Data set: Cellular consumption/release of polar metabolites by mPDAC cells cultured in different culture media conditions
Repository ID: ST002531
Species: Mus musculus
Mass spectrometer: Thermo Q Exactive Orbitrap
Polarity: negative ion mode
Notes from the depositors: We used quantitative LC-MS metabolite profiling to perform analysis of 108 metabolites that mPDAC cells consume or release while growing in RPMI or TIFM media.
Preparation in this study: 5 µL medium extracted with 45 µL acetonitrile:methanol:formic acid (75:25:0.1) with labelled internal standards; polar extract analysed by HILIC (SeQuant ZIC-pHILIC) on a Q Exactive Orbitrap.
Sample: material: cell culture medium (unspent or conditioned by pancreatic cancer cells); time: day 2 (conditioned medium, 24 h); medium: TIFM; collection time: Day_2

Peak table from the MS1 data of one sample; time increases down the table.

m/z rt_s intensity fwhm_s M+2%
637.921 7 2.3e4 7 -
159.483 8 3.2e4 12 -
94.977 16 2.9e4 16 -
540.836 21 2.0e4 15 -
76.971 24 9.7e4 5 -
248.082 24 3.3e4 7 -
115.005 30 3.7e4 18 -
76.971 32 1.0e5 10 -
204.915 34 2.1e4 5 -
423.940 35 3.5e4 19 -
94.984 38 3.2e4 34 -
159.487 43 3.3e4 23 -
423.921 46 2.7e4 9 -
115.005 47 3.7e4 15 -
159.489 49 2.6e4 9 -
141.925 51 3.5e4 24 -
136.045 51 2.9e4 49 -
423.951 51 2.4e4 9 -
76.971 52 1.0e5 11 -
174.956 57 3.3e4 88 -
115.004 58 3.4e4 33 -
138.021 58 2.2e4 9 -
162.962 63 2.4e4 32 -
159.489 65 2.6e4 6 -
313.934 65 2.2e4 57 -
159.486 66 2.9e4 10 -
423.913 66 2.5e4 10 -
423.942 68 2.7e4 22 -
310.904 68 2.2e4 17 -
414.879 70 2.1e4 78 -
105.990 72 1.1e5 6 -
80.012 72 9.5e4 103 -
86.000 72 7.6e4 5 -
138.989 72 6.9e4 58 -
105.937 72 4.1e4 85 -
184.970 72 3.7e4 87 -
423.956 74 2.8e4 7 -
96.978 75 1.2e5 56 -
159.481 75 2.8e4 6 -
159.483 76 3.1e4 16 -
